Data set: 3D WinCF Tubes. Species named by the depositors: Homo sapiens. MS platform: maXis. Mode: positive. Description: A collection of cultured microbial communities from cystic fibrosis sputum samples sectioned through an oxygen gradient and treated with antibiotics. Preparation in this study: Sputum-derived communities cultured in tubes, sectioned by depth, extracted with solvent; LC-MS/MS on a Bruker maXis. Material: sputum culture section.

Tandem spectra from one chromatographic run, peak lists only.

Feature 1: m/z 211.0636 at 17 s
77.0293 4
107.8969 3
117.0685 4
118.0421 3
140.0362 7
143.0374 4
155.0660 3
167.0451 10
168.0490 100
169.0531 14
181.0546 7
182.0641 8
183.0720 26
184.0758 5
196.0409 31
197.0431 3
200.0326 5
211.0641 26

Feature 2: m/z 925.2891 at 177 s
130.0466 13
133.0974 13
187.1048 13
216.0841 19
314.1172 12
340.0956 31
342.0960 16
366.1382 13
424.9906 13
439.1520 15
469.1351 15
586.1922 21
774.2469 13
841.0590 13
922.0103 100
922.8681 12
923.0102 21
925.2838 68

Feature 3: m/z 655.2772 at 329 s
82.0635 10
145.0607 12
172.0315 9
201.1399 9
249.2040 11
334.1324 9
336.0136 9
356.9809 10
412.9079 9
421.3077 10
436.8972 11
449.1353 9
474.9673 10
479.1398 11
500.0135 11
537.1781 9
597.2503 10
655.2767 100

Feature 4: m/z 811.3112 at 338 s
184.0729 7
293.1304 5
303.1458 5
355.1502 4
355.2551 4
369.9528 4
424.6886 4
425.1361 100
425.2027 6
425.2746 6
426.1423 13
427.1361 21
491.2068 5
601.0843 5
634.2814 4
671.4476 5
710.3393 4
785.1619 4

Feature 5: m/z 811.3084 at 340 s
184.0705 9
233.0255 5
242.0324 4
269.9928 5
359.9465 4
388.7606 5
409.2441 4
410.1696 4
423.2111 4
425.1353 100
425.1961 7
426.1421 46
427.1352 16
428.1310 6
441.3041 4
471.9998 5
517.7843 4
808.0356 4

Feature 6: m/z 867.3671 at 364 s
213.1607 6
243.0662 7
267.1226 6
290.9865 5
437.1930 10
441.2119 6
452.9216 5
452.9512 5
453.1664 100
454.1675 48
454.2637 6
455.1705 11
455.2302 7
456.2003 5
586.1090 5
605.5858 5
667.5278 6
695.0417 5

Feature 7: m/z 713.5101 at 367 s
113.9862 11
151.1540 10
170.1901 11
176.0645 10
282.2786 63
286.1034 10
286.1781 28
286.9682 10
297.1801 14
297.2898 10
299.1882 10
299.3043 100
300.3087 38
308.1544 10
437.1992 17
511.9645 9
583.0754 9
630.2963 9

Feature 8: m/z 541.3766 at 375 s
185.0844 3
270.1844 81
271.1883 18
272.2008 100
273.2025 20
274.2056 4

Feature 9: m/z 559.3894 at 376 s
172.0810 4
270.1846 42
271.1884 14
272.2006 100
273.2037 24
288.1960 92
289.1986 19
292.1681 4

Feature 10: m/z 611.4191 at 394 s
150.0589 9
187.1488 7
197.9832 7
284.0096 7
296.1990 12
298.2169 78
298.2562 12
299.2179 30
300.2211 8
314.2115 100
315.2137 15
318.1294 11
351.3354 8
360.2933 9
375.2286 7
397.0982 8
440.8821 6
498.2544 7

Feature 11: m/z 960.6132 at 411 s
160.0607 9
181.0802 11
265.1771 8
339.2852 35
340.2953 13
365.1967 10
395.2785 10
437.2047 9
462.3017 32
480.3079 100
481.3115 26
482.3060 9
483.3173 8
501.1477 10
643.3405 8
704.6872 8
783.5255 8
808.4655 8

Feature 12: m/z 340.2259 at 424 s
95.0833 15
135.1095 15
158.0586 32
159.0646 100
163.0596 15
172.0720 24
175.0637 14
176.0688 24
183.0672 29
184.0745 73
185.0800 41
186.0551 26
196.0742 62
198.0958 24
199.0984 21
252.1360 15
268.1630 15
340.2257 63

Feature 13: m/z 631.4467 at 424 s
138.1091 8
146.9796 6
185.1551 8
204.0367 6
220.8855 11
266.1064 7
268.9644 7
281.1455 8
312.1863 6
316.2265 100
317.2293 34
323.0622 7
329.0927 7
430.2693 7
459.2381 7
494.9801 6
552.3298 8
578.5101 9

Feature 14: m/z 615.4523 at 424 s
186.8414 5
193.0936 5
232.0278 5
288.9181 6
298.2169 42
299.2157 6
300.2318 100
301.1987 5
301.2328 20
316.2253 66
317.2293 11
318.2274 9
320.1910 6
322.2137 8
341.2916 5
371.1653 6
457.0171 5
473.1787 5

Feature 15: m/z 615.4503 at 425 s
100.9117 9
278.9402 9
287.0595 13
298.2169 48
299.2219 9
300.2300 75
301.2357 18
316.2278 100
317.2280 31
320.2425 9
328.8334 9
338.2068 9
339.0371 9
339.2934 11
341.3086 10
362.0500 10
557.1668 11
613.2953 11

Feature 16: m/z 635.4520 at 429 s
180.0383 14
184.0706 14
193.8044 14
256.1396 12
303.2253 11
319.1373 11
319.1928 14
321.2357 16
335.2138 15
337.2061 100
338.2102 18
339.2094 14
340.2294 13
355.2140 41
356.2148 26
360.2143 14
378.2306 13
421.8136 13

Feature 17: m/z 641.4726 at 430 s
96.0435 10
136.9599 10
214.0324 12
242.2847 10
265.2708 11
271.1077 9
321.2609 9
325.2423 9
340.2864 8
341.1911 11
342.2023 9
343.2201 100
344.2278 24
359.2415 8
368.3677 9
413.1743 11
490.2687 8
605.4590 12

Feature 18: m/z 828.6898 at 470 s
86.0925 3
104.1158 3
146.9788 5
148.9601 3
184.0728 100
185.0745 8
264.2655 18
282.2790 5
551.5027 6
630.6172 11
631.6210 5
648.6306 7
649.6271 3
687.6310 4
766.5764 3
771.4875 3
811.6661 4
825.5722 3

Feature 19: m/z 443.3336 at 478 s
104.9836 13
134.0141 9
140.0618 10
146.0700 13
155.0377 13
155.0649 11
156.1262 13
176.1225 12
184.0719 9
192.0672 12
210.2160 10
296.9882 10
331.1223 13
339.2244 14
340.2712 12
370.1393 11
404.3197 13
443.3339 100

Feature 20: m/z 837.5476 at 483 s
89.1260 14
109.0989 18
178.0193 16
184.0721 100
313.2655 16
388.1448 16
575.2157 15
577.5193 35
578.2902 15
579.5350 44
605.5461 15
622.5302 16
723.4656 19
774.5410 16
778.5931 15
779.6262 19
782.5739 29
806.4189 15

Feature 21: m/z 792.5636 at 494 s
82.0472 3
184.0722 100
185.0758 15
186.0727 9
199.1065 3
265.2486 4
352.2845 5
353.1710 3
356.2823 3
508.2926 4
577.5098 4
603.5263 4
605.5462 15
606.5499 13
606.6625 4
788.6148 4
789.6213 8
790.6268 4

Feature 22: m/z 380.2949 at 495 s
96.0805 13
136.9250 13
159.0704 38
160.0706 15
172.0750 72
173.0838 35
184.0761 14
186.0931 14
229.1406 15
246.1006 15
256.1784 15
264.2691 17
265.2773 17
271.1928 15
282.1859 17
284.1999 15
312.3343 16
380.2954 100

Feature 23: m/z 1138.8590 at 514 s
393.8083 7
421.2614 7
512.2790 11
626.2647 7
700.0961 8
723.4805 16
724.4839 16
726.4918 7
756.5675 13
757.5845 8
770.1260 9
780.5432 10
781.5483 12
782.5632 100
783.5661 51
784.5648 22
785.5807 8
827.6743 8

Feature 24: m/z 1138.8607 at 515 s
184.0683 15
313.2703 12
467.5139 13
575.4971 13
642.3412 12
648.6472 13
723.4927 17
725.5476 13
734.5682 12
756.5479 20
768.5501 12
780.5544 15
782.5651 100
783.5693 44
784.5704 34
786.5872 12
788.5062 14
788.6094 12

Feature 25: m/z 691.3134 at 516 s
97.0982 5
144.0588 4
184.0731 13
208.2149 4
217.1287 4
219.1663 4
233.0219 4
251.2284 4
310.2224 3
333.2408 7
334.2355 5
385.7202 4
438.3973 3
445.7491 4
507.8259 4
549.4903 5
671.3345 4
691.3115 100

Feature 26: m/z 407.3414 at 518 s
86.0950 9
94.0606 9
123.0655 14
124.9964 14
181.0475 9
182.0822 11
184.0731 47
185.0780 9
195.0929 10
196.1060 12
199.0275 9
260.1569 11
264.2673 57
265.2689 14
335.1933 13
378.6512 11
405.1955 10
407.3432 100

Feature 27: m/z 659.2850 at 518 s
163.1077 8
204.0877 12
205.9834 12
225.1452 13
263.1280 10
337.1213 8
394.0728 11
447.8625 9
472.1238 8
581.2362 15
582.2510 16
584.2321 8
584.2902 11
639.3109 19
643.4041 8
657.4216 9
657.5184 9
659.2862 100

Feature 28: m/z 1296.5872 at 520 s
105.1100 4
162.8591 5
201.1507 6
439.2636 5
619.6320 5
637.2998 16
638.3110 9
639.3127 11
640.3141 6
654.3279 6
655.3304 6
656.3420 9
659.2879 100
659.4490 5
660.2917 43
661.2890 7
782.5566 7
1296.6030 12

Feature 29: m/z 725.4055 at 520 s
89.1062 59
107.0840 15
146.9822 33
147.1100 16
184.0711 100
185.0773 33
204.0824 22
265.2739 17
361.2758 39
464.7804 18
542.4894 26
543.4921 21
581.2369 22
637.3259 18
659.2872 44
660.2841 16
666.4814 32
668.4904 17

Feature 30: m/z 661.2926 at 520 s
94.8819 3
125.0007 3
184.0776 3
303.3117 3
659.2885 100
661.2923 12
